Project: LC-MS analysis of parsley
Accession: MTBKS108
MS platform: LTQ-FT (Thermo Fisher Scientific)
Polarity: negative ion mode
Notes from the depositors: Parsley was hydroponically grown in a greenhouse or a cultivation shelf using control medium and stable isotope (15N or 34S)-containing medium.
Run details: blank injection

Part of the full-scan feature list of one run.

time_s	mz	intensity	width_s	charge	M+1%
258	690.9170	1.0e3	15	-	-
258	552.7386	9.5e2	36	-	-
258	789.6172	7.1e2	18	-	-
275	614.1767	1.0e3	28	-	-
275	552.7598	7.8e2	34	-	-
278	690.9436	1.0e3	15	-	-
280	614.1888	9.3e2	11	-	-
280	690.9600	7.7e2	23	-	-
294	690.9212	1.0e3	53	-	-
302	614.1467	9.1e2	21	-	-
302	789.6158	7.2e2	22	-	-
306	340.8354	1.8e3	10	-	-
309	614.1689	1.2e3	30	-	-
309	690.9364	1.1e3	34	-	-
309	552.7528	9.3e2	24	-	-
309	1105.4807	7.7e2	33	-	-
312	235.9261	1.5e3	10	-	-
312	660.7085	1.3e3	124	-	-
312	1381.8431	7.3e2	33	-	-
316	552.7455	8.5e2	31	-	-
319	789.6412	8.3e2	32	-	-
323	235.9260	2.3e3	17	-	-
333	498.7837	1.2e3	102	-	-
336	614.1840	1.0e3	14	-	-
343	190.9285	1.5e3	58	-	-
343	285.9082	1.2e3	41	-	-
357	352.8533	2.6e3	148	1	9
357	235.9261	2.5e3	41	1	7
367	614.1625	1.2e3	13	-	-
370	1105.4766	7.2e2	50	-	-
377	1381.8326	7.6e2	24	-	-
384	552.7630	8.6e2	23	-	-
391	690.9412	1.0e3	55	-	-
394	614.1732	1.1e3	40	-	-
394	552.7565	9.7e2	43	-	-
394	789.6443	8.1e2	43	-	-
411	614.1417	1.3e3	27	-	-
411	690.9111	1.1e3	20	-	-
411	552.7286	8.6e2	21	-	-
411	789.6080	7.4e2	23	-	-
417	614.1514	1.2e3	25	-	-
417	552.7396	7.8e2	57	-	-
419	235.9262	2.4e3	38	-	-
429	789.6229	8.1e2	50	-	-
445	614.1663	1.2e3	55	-	-
448	690.9388	1.0e3	16	-	-
448	552.7543	9.5e2	14	-	-
448	789.6397	7.2e2	27	-	-
456	614.1543	1.2e3	19	-	-
459	614.1451	1.1e3	31	-	-
467	614.1825	1.1e3	34	-	-
467	552.7639	9.1e2	18	-	-
470	281.9497	7.7e2	93	-	-
477	789.6322	7.1e2	21	-	-
482	614.1618	1.2e3	21	-	-
482	552.7460	9.7e2	20	-	-
482	1105.4719	8.1e2	16	-	-
484	235.9258	1.8e3	12	-	-
484	190.9283	1.2e3	68	-	-
490	1381.8515	8.4e2	82	-	-
490	1105.4971	7.8e2	115	-	-
492	614.1873	1.1e3	15	-	-
500	235.9261	1.9e3	36	-	-
500	690.9438	1.0e3	49	-	-
500	789.6509	8.6e2	34	-	-
513	690.9583	1.1e3	16	-	-
513	789.6646	7.1e2	13	-	-
524	614.1723	1.2e3	56	-	-
526	235.9260	1.9e3	27	-	-
531	614.1856	1.1e3	24	-	-
531	552.7680	8.5e2	21	-	-
548	614.1709	1.2e3	42	-	-
548	690.9402	1.1e3	42	-	-
552	552.7636	9.5e2	79	-	-
554	690.9297	8.2e2	55	-	-
558	614.1586	1.2e3	27	-	-
558	552.7454	1.0e3	32	-	-
558	1105.4544	7.6e2	20	-	-
561	235.9262	1.5e3	24	-	-
567	690.9118	9.3e2	27	-	-
567	614.1457	9.3e2	11	-	-
575	614.1794	9.9e2	53	-	-
575	690.9508	9.6e2	46	-	-
575	281.9498	9.5e2	101	-	-
578	285.9083	9.6e2	24	-	-
582	235.9262	1.5e3	21	-	-
582	336.8585	1.2e3	13	-	-
585	190.9278	1.4e3	24	-	-
596	190.9285	1.3e3	17	-	-
596	789.6593	8.0e2	24	-	-
596	285.9083	7.8e2	150	-	-
605	235.9261	1.3e3	31	-	-
610	614.1554	1.1e3	20	-	-
610	690.9228	1.0e3	23	-	-
610	552.7427	7.9e2	20	-	-
610	789.6288	6.9e2	44	-	-
613	235.9254	1.0e3	13	-	-
619	190.9279	9.1e2	70	-	-
625	552.7762	8.1e2	18	-	-
628	614.1841	1.4e3	28	-	-
630	552.7671	1.1e3	28	-	-
630	789.6632	8.1e2	28	-	-
637	690.9539	1.4e3	30	-	-
637	248.9604	1.4e3	13	-	-
637	258.9159	1.4e3	18	-	-
637	326.9031	1.2e3	16	-	-
637	180.9725	1.2e3	13	-	-
637	394.8904	1.2e3	13	-	-
637	371.9008	1.1e3	13	-	-
637	303.9132	9.7e2	18	-	-
637	1381.8660	8.7e2	71	-	-
640	1348.9414	7.6e2	35	-	-
640	789.6491	7.4e2	47	-	-
643	235.9262	1.3e3	27	-	-
646	1105.4754	7.6e2	48	-	-
648	614.1640	1.1e3	27	-	-
648	690.9309	1.0e3	21	-	-
672	614.1723	1.0e3	22	-	-
679	552.7543	8.8e2	35	-	-
679	190.9282	7.2e2	38	-	-
683	281.9498	1.0e3	165	-	-
686	1381.8821	7.7e2	44	-	-
691	1105.4951	7.3e2	45	-	-
701	235.9262	1.3e3	26	-	-
704	690.9474	9.6e2	21	-	-
704	552.7615	8.5e2	44	-	-
707	190.9281	7.6e2	96	-	-
707	1381.8547	7.4e2	53	-	-
710	614.1902	1.0e3	28	-	-
712	299.0203	7.1e2	141	-	-
723	614.1378	8.9e2	9	-	-
726	690.8881	8.8e2	16	-	-
739	614.1411	9.1e2	31	-	-
744	299.0203	7.6e2	40	-	-
744	552.7382	6.8e2	37	-	-
754	235.9261	9.8e2	11	-	-
757	614.1638	1.0e3	44	-	-
760	1381.8098	7.0e2	56	-	-
763	789.6222	7.2e2	50	-	-
777	552.7319	9.3e2	50	-	-
780	387.1142	1.8e3	15	-	-
780	690.9060	9.1e2	18	-	-
782	690.8905	8.7e2	11	-	-
785	281.9498	1.0e3	50	-	-
785	614.1213	6.9e2	17	-	-
788	614.1419	9.2e2	61	-	-
791	690.9137	9.3e2	10	-	-
799	614.1336	9.0e2	16	-	-
799	552.7209	8.3e2	16	-	-
807	614.1494	1.2e3	16	-	-
807	1105.4503	8.1e2	11	-	-
807	789.6147	7.4e2	16	-	-
807	1381.7904	7.2e2	47	-	-
812	235.9256	8.7e2	28	-	-
820	190.9279	1.7e3	15	-	-
820	331.9322	9.4e2	197	-	-
824	515.7861	2.5e3	10	-	-
824	469.7808	2.5e3	10	-	-
824	235.9443	1.6e3	15	-	-
824	552.7397	1.5e3	51	-	-
824	356.8304	1.5e3	15	-	-
824	1381.8161	1.3e3	35	-	-
824	789.6259	1.2e3	37	-	-
824	1343.9041	1.1e3	39	-	-
824	327.9737	1.1e3	147	-	-
824	502.4936	1.0e3	37	-	-
824	520.7176	1.0e3	108	-	-
824	453.7858	9.9e2	16	-	-
824	559.4544	9.6e2	52	-	-
824	1348.9416	9.3e2	39	-	-
824	225.9151	9.3e2	13	-	-
824	325.1464	9.0e2	18	-	-
824	345.4665	8.8e2	15	-	-
824	519.5897	8.7e2	82	-	-
824	1354.0191	8.1e2	59	-	-
824	368.4957	7.7e2	48	-	-
824	450.5073	7.6e2	55	-	-
824	207.9305	6.9e2	21	-	-
824	385.8332	6.9e2	15	-	-
827	253.9549	2.4e3	15	-	-
827	285.9083	2.3e3	19	-	-
827	690.9295	1.7e3	22	-	-
827	190.9282	1.6e3	25	-	-
827	614.1663	1.5e3	22	-	-
827	1127.6514	1.5e3	19	-	-
827	235.9444	1.4e3	19	-	-
827	1125.8877	1.2e3	41	-	-
827	552.7519	1.1e3	16	-	-
827	1105.4853	1.1e3	19	-	-
827	789.6404	9.9e2	29	-	-
827	502.5006	8.3e2	25	-	-
827	215.8870	7.8e2	13	-	-
827	317.9447	7.3e2	29	-	-
830	1105.4626	1.2e3	35	-	-
830	307.9160	1.0e3	23	-	-
830	271.9394	9.9e2	30	-	-
830	921.2291	7.1e2	22	-	-
833	614.1571	1.8e3	42	-	-
833	336.8584	1.1e3	22	-	-
839	690.9196	1.2e3	23	-	-
839	253.9551	9.2e2	17	-	-
853	614.1774	1.0e3	47	-	-
853	690.9482	9.8e2	58	-	-
867	614.1935	9.1e2	10	-	-
874	614.1822	9.8e2	26	-	-
880	614.1573	1.1e3	12	-	-
891	690.9450	1.0e3	16	-	-
891	614.1743	9.3e2	19	-	-
891	789.6546	7.8e2	37	-	-
894	299.0204	1.2e3	135	-	-
910	614.1646	1.1e3	29	-	-
910	552.7495	8.4e2	37	-	-
910	789.6375	7.6e2	53	-	-
928	552.7325	8.0e2	19	-	-
931	690.9095	8.4e2	23	-	-
948	690.9390	9.1e2	17	-	-
953	690.9115	8.1e2	18	-	-
957	235.9259	7.3e2	26	-	-
972	614.1540	1.1e3	29	-	-
972	690.9239	1.1e3	72	-	-
972	552.7390	7.2e2	29	-	-
980	235.9258	8.6e2	98	-	-
982	614.1646	1.1e3	25	-	-
988	690.9384	1.1e3	14	-	-
988	552.7547	8.7e2	11	-	-
990	614.1895	1.1e3	20	-	-
997	614.1767	1.1e3	22	-	-
997	552.7662	8.1e2	11	-	-
997	789.6497	7.1e2	14	-	-
1002	690.9463	9.7e2	19	-	-
1007	789.6276	7.5e2	14	-	-
1016	614.1439	8.6e2	22	-	-
1019	552.7312	6.9e2	22	-	-
1021	235.9262	7.7e2	62	-	-
1024	614.1357	1.0e3	13	-	-
1024	690.9035	9.7e2	21	-	-
1061	299.0203	1.0e3	189	-	-
1063	614.1764	1.1e3	40	-	-
1063	552.7580	8.7e2	13	-	-
1089	614.1698	1.0e3	23	-	-
1096	690.9218	9.6e2	53	-	-
1096	614.1526	9.6e2	58	-	-
1096	552.7375	8.8e2	28	-	-
1107	614.1603	1.1e3	33	-	-
1109	690.9271	8.6e2	39	-	-
1116	190.9280	8.2e2	46	-	-
1119	552.7524	9.2e2	23	-	-
1119	789.6393	7.5e2	18	-	-
1135	614.1430	9.0e2	31	-	-
1135	690.9094	8.8e2	28	-	-
1137	690.8830	8.9e2	12	-	-
1145	614.1676	7.9e2	16	-	-
1151	614.1310	1.1e3	13	-	-
1151	690.8959	9.7e2	13	-	-
1151	789.6007	7.1e2	13	-	-
1156	235.9260	9.0e2	36	-	-
1163	690.9197	9.2e2	63	-	-
1163	614.1502	8.4e2	17	-	-
1166	336.8586	1.7e3	10	-	-
1166	190.9278	1.5e3	23	-	-
1166	190.9285	1.3e3	26	-	-
1178	614.1340	1.0e3	32	-	-
1178	690.9004	8.7e2	20	-	-
1187	614.1475	9.8e2	22	-	-
1187	235.9261	9.4e2	35	-	-
1187	552.7359	7.2e2	29	-	-
1187	789.6163	6.9e2	30	-	-
1190	190.9286	1.7e3	14	-	-
1193	190.9278	2.1e3	14	-	-
1193	386.8405	1.4e3	12	-	-
1193	307.8557	1.2e3	14	-	-
1198	789.6308	7.0e2	81	-	-
1207	346.0557	1.1e3	11	-	-
1207	190.9286	9.5e2	16	-	-
1211	336.8587	7.3e2	9	-	-
1217	614.1619	1.1e3	31	-	-
1217	552.7452	8.1e2	49	-	-
1226	1105.4698	6.9e2	33	-	-
1231	614.1843	1.1e3	30	-	-
1231	690.9520	9.1e2	19	-	-
1242	614.1732	9.3e2	33	-	-
1245	690.9786	9.2e2	31	-	-
1245	1381.9118	7.0e2	19	-	-
1250	552.7710	6.9e2	10	-	-
1252	614.2028	9.4e2	10	-	-
1257	690.9339	9.8e2	26	-	-
1257	552.7512	7.9e2	18	-	-
1284	281.9498	1.6e3	146	-	-
1286	1105.4987	7.0e2	34	-	-
1293	690.9618	8.8e2	68	-	-
1302	1381.8510	7.2e2	43	-	-
1305	690.9302	1.1e3	35	-	-
1305	614.1620	1.1e3	20	-	-
1305	552.7484	8.3e2	40	-	-
1305	789.6334	7.3e2	65	-	-
1328	552.7574	8.5e2	45	-	-
1331	789.6504	8.0e2	26	-	-
1331	1105.4988	7.3e2	32	-	-
1331	285.9083	7.0e2	88	-	-
1333	614.1730	1.2e3	28	-	-
1353	614.1831	9.3e2	36	-	-
1357	789.6604	7.2e2	24	-	-
1364	235.9259	8.5e2	58	-	-
1367	614.1607	1.1e3	23	-	-
1367	552.7445	8.8e2	41	-	-
1369	1105.4666	7.4e2	120	-	-
1380	614.1346	7.5e2	16	-	-
1380	690.8993	7.1e2	22	-	-
1386	614.1484	1.1e3	50	-	-
1386	552.7352	8.5e2	44	-	-
1388	331.9322	7.7e2	198	-	-
1391	235.9262	8.0e2	114	-	-
1396	281.9499	2.0e3	62	-	-
1402	253.9550	9.2e2	78	-	-
1402	690.9373	9.1e2	33	-	-
1408	331.9322	7.4e2	34	-	-
1429	253.9550	8.1e2	25	-	-
1439	614.1762	1.2e3	26	-	-
1439	690.9519	1.1e3	35	-	-
1439	552.7608	8.9e2	40	-	-
1443	1381.8673	7.3e2	35	-	-
1446	253.9549	8.6e2	38	-	-
1456	552.7509	9.9e2	33	-	-
1458	690.9341	1.2e3	52	-	-
1458	614.1662	1.2e3	29	-	-
1461	1381.8253	9.7e2	46	-	-
1461	789.6301	8.7e2	70	-	-
1461	1105.4769	7.9e2	14	-	-
1473	552.7198	9.6e2	19	-	-
1481	281.9499	2.3e3	87	-	-
1481	614.1590	1.3e3	32	-	-
1481	690.9233	1.3e3	47	-	-
1483	1105.4622	7.8e2	26	-	-
1486	331.9322	7.8e2	63	-	-
1489	235.9259	6.9e2	40	-	-
1492	690.9411	8.8e2	20	-	-
1499	299.0203	2.5e3	292	-	-
1499	690.9149	1.2e3	34	-	-
1499	552.7370	8.8e2	42	-	-
1502	614.1499	1.2e3	42	-	-
1505	373.9975	9.4e2	132	-	-
1505	789.6166	8.3e2	37	-	-
1507	281.9498	2.4e3	18	-	-
1514	253.9550	9.9e2	59	-	-
1520	502.4927	7.3e2	46	-	-
1523	552.7433	1.1e3	35	-	-
1526	614.1872	1.1e3	29	-	-
1526	789.6648	7.1e2	15	-	-
1529	253.9549	8.4e2	32	-	-
1529	1105.4625	8.1e2	20	-	-
1529	331.9321	7.5e2	102	-	-
1529	253.0149	7.1e2	51	-	-
1532	281.9498	2.4e3	153	-	-
1532	252.9965	6.9e2	58	-	-
1534	552.7358	8.9e2	16	-	-
1537	690.9004	9.6e2	11	-	-
1537	614.1355	9.3e2	17	-	-
1537	552.7244	7.3e2	11	-	-
1540	552.7652	7.2e2	9	-	-
1540	1105.5073	6.8e2	23	-	-
1552	552.7492	1.2e3	32	-	-
1552	273.0211	7.9e2	199	-	-
1556	614.1657	1.5e3	44	-	-
1556	690.9405	1.3e3	53	-	-
1556	789.6405	8.6e2	52	-	-
1556	1348.9420	7.6e2	44	-	-
1559	299.9788	1.2e3	192	-	-
1562	253.9550	9.0e2	90	-	-
1577	502.5059	7.2e2	59	-	-
1579	614.1735	1.4e3	66	-	-
1581	235.9260	6.9e2	22	-	-
1587	1381.8481	8.4e2	30	-	-
1598	552.7415	1.1e3	35	-	-
1598	299.9788	9.0e2	53	-	-
1601	614.1362	7.1e2	11	-	-
1604	789.6114	8.4e2	15	-	-
1604	1381.7939	7.9e2	32	-	-
1608	690.9143	1.4e3	32	-	-
1608	614.1464	1.4e3	23	-	-
1608	552.7327	1.1e3	37	-	-
1608	235.9260	7.6e2	46	-	-
1611	1105.4474	8.3e2	32	-	-
1616	614.1261	8.3e2	17	-	-
1616	552.7152	7.9e2	26	-	-
1631	789.6318	7.8e2	19	-	-
1633	235.9262	8.1e2	16	-	-
1636	614.1610	1.2e3	32	-	-
1636	1381.8190	8.2e2	35	-	-
1639	690.9290	1.2e3	32	-	-
1639	552.7461	9.5e2	32	-	-
1647	552.7308	1.1e3	20	-	-
1651	327.9738	8.8e2	63	-	-
1656	614.1770	1.2e3	11	-	-
1656	789.6494	7.4e2	63	-	-
1665	690.9332	9.6e2	12	-	-
1665	552.7514	9.6e2	16	-	-
1670	235.9260	8.4e2	40	-	-
1673	552.7725	9.9e2	15	-	-
1673	1105.5130	8.1e2	29	-	-
1673	789.6622	8.0e2	22	-	-
